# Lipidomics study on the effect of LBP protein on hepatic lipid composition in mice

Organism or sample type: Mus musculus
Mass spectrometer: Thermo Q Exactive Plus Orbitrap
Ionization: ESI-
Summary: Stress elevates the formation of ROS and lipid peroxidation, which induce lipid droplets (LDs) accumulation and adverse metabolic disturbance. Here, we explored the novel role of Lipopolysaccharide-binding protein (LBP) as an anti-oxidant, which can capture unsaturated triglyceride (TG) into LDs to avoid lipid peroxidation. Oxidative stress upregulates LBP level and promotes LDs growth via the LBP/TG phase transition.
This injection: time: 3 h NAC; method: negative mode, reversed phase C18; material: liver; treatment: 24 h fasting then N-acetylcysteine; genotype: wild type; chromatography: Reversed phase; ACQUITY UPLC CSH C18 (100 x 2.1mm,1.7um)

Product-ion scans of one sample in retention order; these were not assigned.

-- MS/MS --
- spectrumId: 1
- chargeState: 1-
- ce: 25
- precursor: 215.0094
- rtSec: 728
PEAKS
215.009|100.0
215.128|1.1
214.960|0.9
215.059|0.6
215.048|0.5

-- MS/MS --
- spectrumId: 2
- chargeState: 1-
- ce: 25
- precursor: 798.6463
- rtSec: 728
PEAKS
798.652|100.0
618.583|36.7
101.023|19.6
89.023|17.7
113.024|8.6
119.034|8.6
168.042|8.2
636.594|6.9
179.056|5.1
280.264|3.6
380.353|3.5
355.320|3.4
143.034|3.0
161.044|3.0

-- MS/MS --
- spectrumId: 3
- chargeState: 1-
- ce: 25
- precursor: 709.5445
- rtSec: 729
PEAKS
281.248|100.0
663.613|42.4
301.237|28.8
110.945|16.7
279.233|16.5
542.323|14.9
337.948|12.9
296.090|12.0

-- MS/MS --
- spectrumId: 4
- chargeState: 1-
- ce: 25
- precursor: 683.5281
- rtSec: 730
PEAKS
301.234|100.0
301.195|48.9
95.065|31.2
255.233|28.7

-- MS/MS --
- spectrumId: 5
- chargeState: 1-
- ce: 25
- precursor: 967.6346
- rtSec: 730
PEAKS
112.985|100.0
771.634|18.0
180.972|11.7
301.237|8.7
301.198|8.2
528.665|4.5
538.661|4.5
272.277|4.5
110.946|4.4
322.079|4.2
76.056|4.1
100.004|4.0
278.248|3.8

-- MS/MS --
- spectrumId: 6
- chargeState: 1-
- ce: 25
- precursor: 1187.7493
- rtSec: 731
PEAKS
152.995|100.0
1187.750|70.6
279.233|56.2
433.236|48.9
697.479|28.4
78.958|25.5
415.225|22.3
281.248|21.1
435.252|11.2
695.468|8.0
280.237|7.7
417.240|6.5
434.240|6.5
301.229|4.6

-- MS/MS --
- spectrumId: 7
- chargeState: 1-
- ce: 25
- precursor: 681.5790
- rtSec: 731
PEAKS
301.235|100.0
549.251|41.6
297.134|37.7
374.363|37.4
168.061|36.2

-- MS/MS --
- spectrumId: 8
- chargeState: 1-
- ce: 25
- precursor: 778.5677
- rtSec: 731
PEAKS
115.920|100.0
158.975|75.0
255.232|22.5
303.233|21.5
112.985|17.4
159.893|12.9
778.579|12.0
718.534|12.0
331.262|9.2
100.933|8.7
301.227|6.9
158.893|3.3
554.845|2.7
454.208|2.5

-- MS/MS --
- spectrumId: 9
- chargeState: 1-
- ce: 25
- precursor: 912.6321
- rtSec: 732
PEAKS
112.985|100.0
279.232|60.2
852.650|47.7
365.341|17.7
293.176|15.1
236.105|12.1
798.648|10.6
281.249|10.2
221.154|7.1
820.633|6.5
590.416|4.2
87.007|4.1
866.597|4.1
865.851|3.7

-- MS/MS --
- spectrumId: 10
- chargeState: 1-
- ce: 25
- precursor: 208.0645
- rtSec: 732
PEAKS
208.064|100.0
164.107|1.2
79.956|1.1
163.985|0.8
162.018|0.8

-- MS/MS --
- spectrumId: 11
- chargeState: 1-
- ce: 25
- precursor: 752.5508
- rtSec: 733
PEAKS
115.920|100.0
158.974|75.2
100.933|8.1
301.239|3.2
116.927|2.7
303.232|2.6
99.925|2.3
110.891|2.0
297.907|2.0

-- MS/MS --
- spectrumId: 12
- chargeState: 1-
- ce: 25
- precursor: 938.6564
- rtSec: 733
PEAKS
112.984|100.0
301.213|10.2
824.653|10.0
846.644|6.8
128.958|5.0
301.248|4.3
820.114|4.0
237.014|3.9
344.333|3.6
418.969|3.6

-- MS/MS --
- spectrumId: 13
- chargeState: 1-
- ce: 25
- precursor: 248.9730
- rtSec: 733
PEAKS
248.973|100.0
112.985|6.4
154.973|0.9

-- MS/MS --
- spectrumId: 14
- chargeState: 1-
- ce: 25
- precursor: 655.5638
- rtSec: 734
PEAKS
301.238|100.0
168.063|48.7
235.744|48.7
209.012|48.4
525.027|43.4

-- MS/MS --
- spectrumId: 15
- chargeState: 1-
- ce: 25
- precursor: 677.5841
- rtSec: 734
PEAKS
84.008|100.0
592.568|43.8
301.238|9.6
336.328|9.3
83.024|6.8
82.953|5.2
383.167|5.1
484.143|4.4
106.919|4.3
262.072|4.1
147.143|3.9

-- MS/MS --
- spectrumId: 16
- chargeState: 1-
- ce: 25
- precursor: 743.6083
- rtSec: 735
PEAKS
743.608|100.0
140.011|20.6
279.233|8.8
280.237|6.3
78.958|5.6
310.283|3.9
309.279|3.5
324.299|3.1
284.268|2.4
281.098|2.4
323.299|2.4
582.833|2.3
142.957|2.0

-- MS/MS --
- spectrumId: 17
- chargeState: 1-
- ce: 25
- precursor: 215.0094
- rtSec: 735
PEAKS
215.009|100.0
215.128|1.0
214.960|0.8
215.048|0.6
215.058|0.6

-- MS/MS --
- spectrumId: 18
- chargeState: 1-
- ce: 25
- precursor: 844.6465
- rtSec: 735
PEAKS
798.647|100.0
844.643|87.8
618.583|34.7
808.666|24.9
89.023|23.8
757.576|23.8
339.326|21.7
101.023|17.6
475.317|17.1
152.995|11.2
119.034|10.6
113.024|9.9
281.250|8.2
301.232|7.3

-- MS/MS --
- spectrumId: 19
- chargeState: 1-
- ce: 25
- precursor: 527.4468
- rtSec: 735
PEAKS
527.447|100.0
301.204|1.3
131.859|1.2
301.243|1.2
308.795|0.6
239.071|0.6

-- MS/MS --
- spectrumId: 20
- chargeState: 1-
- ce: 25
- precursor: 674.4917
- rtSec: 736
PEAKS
80.916|100.0
78.918|8.9
301.204|7.8
301.243|5.4
544.862|3.9
646.945|3.8
342.221|3.3
168.055|3.2

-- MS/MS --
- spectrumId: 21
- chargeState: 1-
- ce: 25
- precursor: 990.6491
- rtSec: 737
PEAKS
112.985|100.0
180.972|11.5
301.223|6.7
830.640|3.4
399.881|2.6
89.023|2.4
944.706|2.4
197.231|2.2
174.956|2.2
181.107|2.1
196.042|2.1

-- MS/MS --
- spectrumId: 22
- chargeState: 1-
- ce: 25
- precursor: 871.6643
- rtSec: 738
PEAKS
811.671|100.0
825.670|48.4
645.602|21.3
301.221|12.3
784.597|11.2
89.023|10.4
101.023|9.4
168.043|9.3
502.338|7.8
642.099|6.4
112.984|6.2
795.380|5.8
113.023|5.8
546.880|5.8

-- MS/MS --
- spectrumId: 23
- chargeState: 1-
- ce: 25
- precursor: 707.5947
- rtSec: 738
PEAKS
112.985|100.0
301.229|9.7
113.988|6.1
578.450|2.1

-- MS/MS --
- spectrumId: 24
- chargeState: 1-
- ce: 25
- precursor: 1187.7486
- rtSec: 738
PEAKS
152.995|100.0
1187.748|70.5
279.233|50.6
433.236|44.2
78.958|24.1
415.225|23.4
697.481|23.1
281.248|19.4
435.248|12.0
280.237|7.4
417.241|7.2
434.240|6.7
695.468|5.6
301.218|5.6

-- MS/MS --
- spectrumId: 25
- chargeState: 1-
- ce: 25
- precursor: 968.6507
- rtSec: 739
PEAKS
115.919|100.0
158.974|72.3
112.985|14.3
230.027|7.1
100.933|5.9
110.952|4.2
234.936|4.2
648.728|4.0
688.134|4.0
204.020|3.3
410.315|3.3
141.879|3.1

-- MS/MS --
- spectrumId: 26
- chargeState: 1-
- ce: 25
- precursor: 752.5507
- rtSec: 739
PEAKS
115.920|100.0
158.975|79.2
100.932|5.8
110.947|3.4
209.209|2.7
168.062|2.7
162.174|2.6

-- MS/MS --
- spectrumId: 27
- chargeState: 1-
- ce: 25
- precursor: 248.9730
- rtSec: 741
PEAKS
248.973|100.0
112.985|3.8

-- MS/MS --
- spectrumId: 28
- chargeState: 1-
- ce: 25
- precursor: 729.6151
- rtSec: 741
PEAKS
84.008|100.0
644.599|39.7
281.248|22.7
83.024|17.5
282.252|13.0
301.231|7.8
390.375|4.6
82.953|4.5
388.359|3.6
545.405|3.5
441.708|3.5
258.245|3.5
210.011|3.2
220.108|3.0

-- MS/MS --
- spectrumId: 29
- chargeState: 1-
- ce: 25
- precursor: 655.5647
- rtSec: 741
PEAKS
557.155|100.0
499.471|89.6
281.975|85.1
552.718|84.2
387.972|81.2
94.929|76.8
103.119|70.6

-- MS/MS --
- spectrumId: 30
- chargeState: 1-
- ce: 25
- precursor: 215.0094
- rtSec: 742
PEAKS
215.009|100.0
215.129|1.0
215.058|1.0
215.048|0.6

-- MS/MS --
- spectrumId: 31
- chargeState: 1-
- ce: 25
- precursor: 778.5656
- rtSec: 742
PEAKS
115.920|100.0
158.975|74.8
255.233|19.4
718.534|10.5
100.933|9.5
303.233|7.4
331.266|4.5
301.208|4.4
684.521|3.2
420.748|2.5
306.219|2.1
116.928|2.1

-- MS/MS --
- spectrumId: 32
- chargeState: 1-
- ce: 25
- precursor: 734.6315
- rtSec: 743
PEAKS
89.023|100.0
112.985|51.3
301.222|12.1
87.008|4.9
110.950|4.5
113.988|4.4
235.882|4.2
210.025|4.0
399.021|4.0
195.144|3.6
254.228|3.6
234.746|3.6

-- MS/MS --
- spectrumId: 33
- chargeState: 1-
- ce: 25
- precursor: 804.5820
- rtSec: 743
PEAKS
115.920|100.0
158.975|77.1
281.248|10.3
100.932|8.3
744.551|6.8
255.233|4.6
116.928|2.7
99.925|2.6
301.228|2.3
329.249|2.2

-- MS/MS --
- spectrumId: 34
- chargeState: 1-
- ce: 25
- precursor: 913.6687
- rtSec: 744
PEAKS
112.985|100.0
785.651|20.8
236.104|17.3
293.174|14.7
221.154|12.3
301.226|8.9
729.581|6.5
386.669|6.3
409.168|6.2
237.108|5.9
123.147|5.9
542.419|5.9
312.042|5.7
347.871|5.5

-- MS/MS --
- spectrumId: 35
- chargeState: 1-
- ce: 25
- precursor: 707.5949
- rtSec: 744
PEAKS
112.985|100.0
87.007|49.7
301.207|24.4
301.240|18.6
88.002|17.5
144.900|14.5
164.105|13.9
110.936|13.7
291.917|13.3
190.123|12.4
79.057|12.3

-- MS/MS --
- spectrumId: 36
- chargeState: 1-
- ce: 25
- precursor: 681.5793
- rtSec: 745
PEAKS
301.224|100.0
681.575|38.4
465.351|30.8
98.012|28.6
258.941|28.3
195.821|27.9

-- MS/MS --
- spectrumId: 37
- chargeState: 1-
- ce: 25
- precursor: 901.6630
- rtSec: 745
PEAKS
112.985|100.0
773.655|22.5
301.208|6.3
301.244|6.0
675.157|3.2
138.018|3.0

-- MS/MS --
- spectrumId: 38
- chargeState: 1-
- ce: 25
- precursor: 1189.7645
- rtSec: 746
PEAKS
152.995|100.0
1189.761|66.0
279.233|29.8
435.250|28.3
281.248|24.7
433.236|23.9
78.958|21.1
697.481|19.8
415.227|14.2
417.243|10.7
699.496|10.6
301.220|7.1
434.241|5.5
283.264|5.0

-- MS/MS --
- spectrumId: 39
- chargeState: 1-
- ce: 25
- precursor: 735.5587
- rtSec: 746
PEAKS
89.023|100.0
305.249|48.6
112.985|30.2
735.569|20.5
587.406|20.3
298.864|17.8
193.917|17.3
214.043|15.2

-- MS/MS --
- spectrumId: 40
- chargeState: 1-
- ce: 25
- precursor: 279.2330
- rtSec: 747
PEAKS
279.233|100.0
279.162|5.9
279.127|4.9
279.089|2.5

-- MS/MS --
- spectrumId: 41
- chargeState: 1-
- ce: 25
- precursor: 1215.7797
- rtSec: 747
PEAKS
152.995|100.0
1215.783|61.4
279.232|32.3
78.958|22.1
433.235|16.7
415.225|15.3
435.250|13.0
723.514|10.2
301.210|8.3
1095.793|8.2
110.940|8.2
461.264|8.1
704.166|7.8
165.106|7.7

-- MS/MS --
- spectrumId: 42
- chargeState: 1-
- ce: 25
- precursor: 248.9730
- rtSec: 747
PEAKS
248.973|100.0
112.985|4.4
154.973|0.5

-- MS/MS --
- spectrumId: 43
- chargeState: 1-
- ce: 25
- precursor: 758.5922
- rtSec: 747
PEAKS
112.985|100.0
139.006|2.8

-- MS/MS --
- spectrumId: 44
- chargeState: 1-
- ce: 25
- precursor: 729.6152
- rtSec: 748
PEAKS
84.008|100.0
281.248|47.8
644.600|40.5
282.251|33.7
501.664|12.2
406.372|12.1
301.233|12.0
82.953|11.3
106.925|11.0
428.329|10.7
144.906|9.5

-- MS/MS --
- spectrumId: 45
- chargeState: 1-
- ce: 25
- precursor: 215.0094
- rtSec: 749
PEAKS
215.009|100.0
215.128|1.0
214.960|0.9
215.058|0.6
215.048|0.6
214.970|0.6

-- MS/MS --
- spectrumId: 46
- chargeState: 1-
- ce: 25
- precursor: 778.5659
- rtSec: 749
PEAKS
115.920|100.0
158.974|73.3
255.232|67.3
718.539|33.4
303.232|20.5
301.205|15.0
301.239|14.4
331.260|12.8
318.362|9.5
461.480|9.1
97.043|8.0
261.780|7.7
100.933|7.3

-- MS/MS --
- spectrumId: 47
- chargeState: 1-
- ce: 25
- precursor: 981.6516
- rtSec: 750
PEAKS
112.985|100.0
785.652|22.0
180.972|12.9
301.204|3.0

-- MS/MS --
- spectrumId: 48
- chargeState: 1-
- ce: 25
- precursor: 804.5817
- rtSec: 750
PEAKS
115.920|100.0
158.975|77.8
281.249|45.2
744.553|44.8
255.232|28.9
301.230|11.7
100.932|8.2
329.250|5.5
279.233|5.1
92.939|4.4
787.445|4.0

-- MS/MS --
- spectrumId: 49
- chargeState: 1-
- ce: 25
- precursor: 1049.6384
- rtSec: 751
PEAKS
112.984|100.0
180.972|13.1
248.961|12.8
301.214|9.0
785.650|5.1
244.876|2.3
105.050|2.2
93.051|2.2

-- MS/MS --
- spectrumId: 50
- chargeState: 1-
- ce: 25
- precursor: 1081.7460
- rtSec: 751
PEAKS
279.233|100.0
281.249|92.2
1081.749|65.3
327.233|50.5
283.242|12.6
110.945|11.5
924.159|9.4
112.984|8.9

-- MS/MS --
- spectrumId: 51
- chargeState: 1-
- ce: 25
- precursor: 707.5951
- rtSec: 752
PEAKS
301.237|100.0
371.456|53.5
110.939|50.1
87.008|49.8
189.019|47.1
194.068|46.4
122.036|46.2

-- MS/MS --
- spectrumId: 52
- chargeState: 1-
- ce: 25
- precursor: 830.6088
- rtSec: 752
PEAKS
327.233|100.0
830.606|55.4
279.233|42.1
770.569|36.2
283.239|35.7
520.377|33.5
502.365|9.7
229.196|9.7
784.661|9.0
301.206|7.3
301.244|5.6
110.953|3.6
281.249|3.5
144.917|3.1

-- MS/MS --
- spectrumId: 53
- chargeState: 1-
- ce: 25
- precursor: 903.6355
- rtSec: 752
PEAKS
102.956|100.0
785.656|34.2
301.238|6.8
843.683|6.8
191.185|4.9
367.865|4.7
110.071|4.4
781.760|4.3
243.223|4.1

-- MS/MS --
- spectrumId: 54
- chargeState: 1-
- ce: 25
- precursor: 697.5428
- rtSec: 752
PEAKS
301.228|100.0
126.227|33.8
78.675|33.0
138.718|30.8
97.891|29.4
85.987|27.6

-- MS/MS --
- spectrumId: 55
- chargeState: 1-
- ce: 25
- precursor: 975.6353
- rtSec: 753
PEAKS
174.955|100.0
146.960|26.4
871.908|4.4
111.961|4.0
104.953|3.8
666.148|3.7
435.714|3.7
146.927|3.1
186.783|3.0

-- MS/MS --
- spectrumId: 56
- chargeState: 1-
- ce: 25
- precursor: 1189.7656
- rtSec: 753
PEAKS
152.995|100.0
1189.767|72.7
279.233|29.4
433.237|26.3
78.958|23.2
435.252|22.4
281.248|20.7
699.495|17.5
415.228|12.5
697.480|12.1
283.263|10.9
417.239|6.7
419.257|6.7
416.230|5.5

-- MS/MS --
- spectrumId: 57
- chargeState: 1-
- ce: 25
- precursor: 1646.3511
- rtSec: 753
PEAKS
785.654|100.0
786.659|89.0
168.042|6.4
301.214|5.2
78.958|4.4
786.826|4.0
87.406|3.5
87.294|3.4
87.673|2.7
229.688|2.4
205.551|2.4
913.261|2.3
324.047|2.3
471.673|2.2

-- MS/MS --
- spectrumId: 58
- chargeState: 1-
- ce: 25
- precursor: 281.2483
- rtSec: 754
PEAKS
281.248|100.0
281.214|5.5
281.140|5.4
281.174|5.0
281.022|2.6

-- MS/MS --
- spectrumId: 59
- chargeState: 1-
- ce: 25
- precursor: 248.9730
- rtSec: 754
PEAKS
248.973|100.0
112.985|2.6

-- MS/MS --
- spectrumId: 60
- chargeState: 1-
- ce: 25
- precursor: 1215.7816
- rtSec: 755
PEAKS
152.995|100.0
1215.779|77.0
279.233|39.9
433.234|37.3
415.225|23.5
78.957|20.4
725.514|18.7
309.280|15.7
663.116|12.9
435.250|11.7
157.872|10.0
939.325|9.9
317.726|9.0
144.017|8.4

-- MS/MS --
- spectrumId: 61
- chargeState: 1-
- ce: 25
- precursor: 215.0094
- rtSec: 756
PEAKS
215.009|100.0
215.128|1.1
215.058|0.9
214.960|0.6
215.049|0.6

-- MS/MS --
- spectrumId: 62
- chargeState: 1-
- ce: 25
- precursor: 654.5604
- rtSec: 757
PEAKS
608.588|100.0
270.270|86.7
557.037|82.5
122.961|78.6

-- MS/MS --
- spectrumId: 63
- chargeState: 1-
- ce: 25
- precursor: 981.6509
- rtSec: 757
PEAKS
112.985|100.0
785.655|22.3
180.972|11.5
301.226|4.7
110.953|2.8
144.814|2.6
882.272|2.3
496.200|2.2

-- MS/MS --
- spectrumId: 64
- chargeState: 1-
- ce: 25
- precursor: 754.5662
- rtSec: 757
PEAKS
115.920|100.0
158.975|94.2
301.231|10.7
100.932|9.1
279.233|5.8
110.948|3.4
702.223|2.8
116.927|2.6
110.964|2.5

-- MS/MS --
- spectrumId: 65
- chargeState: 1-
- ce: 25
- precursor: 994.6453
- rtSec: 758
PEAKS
112.985|100.0
180.972|15.5
301.215|9.5
812.664|8.0
834.637|5.2
229.799|3.0
471.809|3.0
278.711|3.0
344.172|2.8

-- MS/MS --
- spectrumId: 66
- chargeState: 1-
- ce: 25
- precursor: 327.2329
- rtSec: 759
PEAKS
301.224|100.0
283.242|91.1
278.784|37.6
75.008|35.9
144.904|33.2
220.187|31.2
223.013|28.9
192.202|28.8
130.077|27.1
143.968|24.8

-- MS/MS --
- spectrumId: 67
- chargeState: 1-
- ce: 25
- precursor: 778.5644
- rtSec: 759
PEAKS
112.984|100.0
255.233|65.2
115.920|24.9
718.543|22.4
301.215|16.4
158.975|15.8
303.234|9.7
331.263|9.6
504.866|7.4
103.093|6.5
160.041|6.3
379.921|6.1
167.210|6.0

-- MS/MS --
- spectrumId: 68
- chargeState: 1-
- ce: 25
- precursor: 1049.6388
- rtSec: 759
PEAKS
112.985|100.0
180.972|8.1
248.960|6.4
872.431|5.4
865.587|5.4
144.923|5.2
989.556|5.1

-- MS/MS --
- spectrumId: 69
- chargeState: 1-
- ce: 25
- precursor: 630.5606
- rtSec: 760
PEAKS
301.224|100.0
554.782|34.1
367.772|33.4
454.484|30.7

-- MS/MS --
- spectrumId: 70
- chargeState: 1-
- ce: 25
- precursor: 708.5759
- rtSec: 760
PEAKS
112.985|100.0
301.204|2.5

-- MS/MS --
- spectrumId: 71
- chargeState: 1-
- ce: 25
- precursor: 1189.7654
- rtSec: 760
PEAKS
152.995|100.0
1189.762|58.2
433.236|26.6
279.233|26.1
78.958|20.6
281.249|18.0
435.255|17.0
699.491|13.3
415.226|10.7
697.481|9.4
283.264|9.2
301.224|8.1
417.240|5.9
437.267|5.1

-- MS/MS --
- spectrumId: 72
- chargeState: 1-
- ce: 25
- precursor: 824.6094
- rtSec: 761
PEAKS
115.920|100.0
158.975|71.5
100.933|10.2
99.924|3.6
301.239|3.0
116.927|2.7
301.200|2.6
279.231|2.6
424.718|2.1

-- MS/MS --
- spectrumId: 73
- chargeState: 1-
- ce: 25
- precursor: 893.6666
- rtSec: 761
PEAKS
893.667|100.0
861.641|33.1
878.641|23.5
182.058|7.8
234.090|7.0
287.129|4.8
219.066|4.7
167.034|4.3
829.609|3.5
289.184|2.7
341.287|2.6
248.770|2.3
92.927|2.1
227.263|2.0

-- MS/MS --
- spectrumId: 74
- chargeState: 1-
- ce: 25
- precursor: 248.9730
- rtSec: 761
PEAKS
248.973|100.0
112.985|4.0
154.973|0.6

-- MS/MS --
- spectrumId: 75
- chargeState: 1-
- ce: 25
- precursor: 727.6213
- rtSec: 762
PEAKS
301.220|100.0
286.184|34.1
168.057|28.6
118.012|22.2

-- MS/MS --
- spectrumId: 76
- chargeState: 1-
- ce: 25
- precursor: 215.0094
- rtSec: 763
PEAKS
215.009|100.0
215.128|1.0
215.058|0.7
215.048|0.7
214.960|0.6

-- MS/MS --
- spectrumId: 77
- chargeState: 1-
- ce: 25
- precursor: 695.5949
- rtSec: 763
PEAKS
301.231|100.0
649.626|41.8
258.788|31.7
421.067|28.9

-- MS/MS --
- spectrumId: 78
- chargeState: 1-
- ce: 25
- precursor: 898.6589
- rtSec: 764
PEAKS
112.985|100.0
265.149|21.9
838.667|9.9
303.234|7.4
304.237|5.7
101.128|5.0
817.528|4.8
547.558|4.7
124.073|3.9

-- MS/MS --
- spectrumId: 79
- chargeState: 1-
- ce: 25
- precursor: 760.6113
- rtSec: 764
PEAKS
126.904|100.0
112.985|98.7
283.264|26.7
297.281|25.9
301.221|12.2
255.233|7.3
434.664|5.2
168.062|5.0
104.100|4.7
382.245|4.4
124.927|3.8

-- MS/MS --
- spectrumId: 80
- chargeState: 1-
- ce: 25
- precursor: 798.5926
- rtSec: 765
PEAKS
115.920|100.0
158.975|97.5
255.233|11.5
279.233|9.2
100.933|8.3
730.575|5.9
199.811|5.1

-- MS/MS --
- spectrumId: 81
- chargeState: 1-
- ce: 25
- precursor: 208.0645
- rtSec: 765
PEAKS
208.064|100.0
164.107|3.4
164.072|3.0
168.063|2.7
122.024|2.7
82.914|2.2

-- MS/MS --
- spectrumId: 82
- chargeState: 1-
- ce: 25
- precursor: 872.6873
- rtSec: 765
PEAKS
812.670|100.0
826.680|60.8
646.614|19.5
112.985|17.0
281.248|12.2
168.042|10.2
416.288|9.6
620.305|8.6
589.539|8.5
89.023|8.5
159.200|8.5
436.729|8.5
697.397|8.4
421.923|8.2

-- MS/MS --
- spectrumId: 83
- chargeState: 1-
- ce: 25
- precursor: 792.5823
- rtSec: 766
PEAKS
115.920|100.0
158.975|74.6
100.933|7.4
329.247|2.7
116.927|2.6
99.925|2.5
283.264|2.3

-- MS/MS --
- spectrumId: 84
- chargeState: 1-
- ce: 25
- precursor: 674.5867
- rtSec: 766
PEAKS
674.583|100.0
301.240|96.1
638.615|48.1
78.918|36.2

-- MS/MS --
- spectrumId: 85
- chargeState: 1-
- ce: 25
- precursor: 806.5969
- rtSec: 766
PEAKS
115.920|100.0
158.975|72.5
255.232|40.8
746.576|21.3
331.265|15.9
628.524|12.9
505.220|9.6
99.925|9.2
269.963|9.2
85.054|8.5

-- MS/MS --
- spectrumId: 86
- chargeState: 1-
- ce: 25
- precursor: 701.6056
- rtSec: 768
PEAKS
301.228|100.0
412.190|27.2
283.263|23.0
619.876|22.4
297.960|21.8
77.929|19.3
168.058|18.5
529.627|17.7

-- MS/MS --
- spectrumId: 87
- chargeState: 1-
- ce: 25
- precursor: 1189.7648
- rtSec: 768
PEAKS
152.995|100.0
1189.765|66.8
433.237|31.8
279.232|28.3
435.251|20.7
281.249|20.2
78.958|18.3
699.495|12.5
415.226|11.3
697.479|9.8
283.266|8.7
419.257|8.5
417.241|8.4
728.081|4.4

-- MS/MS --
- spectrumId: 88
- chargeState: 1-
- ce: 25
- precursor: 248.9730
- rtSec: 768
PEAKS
248.973|100.0
112.985|4.4
154.973|0.6

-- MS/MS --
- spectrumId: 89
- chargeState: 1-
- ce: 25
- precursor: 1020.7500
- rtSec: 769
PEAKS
1020.750|100.0
241.012|17.5
301.226|6.0
259.021|5.6
858.700|5.6
78.958|5.2
778.519|3.3
616.475|3.1
373.308|1.7
277.250|1.4

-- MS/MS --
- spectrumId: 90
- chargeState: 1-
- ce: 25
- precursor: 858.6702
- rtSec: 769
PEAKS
798.657|100.0
812.664|38.1
632.600|14.6
301.229|11.8
168.043|8.9
771.582|8.8
101.023|8.4
790.541|7.0
489.334|6.5
353.341|5.9
858.661|5.7
119.034|5.7
78.958|5.2
327.233|5.0

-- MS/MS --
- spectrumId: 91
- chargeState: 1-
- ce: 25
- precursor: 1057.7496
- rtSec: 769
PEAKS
303.233|100.0
279.233|92.1
281.249|70.8
1057.744|59.5
229.974|7.0
329.247|6.5
301.218|6.0
259.244|5.8
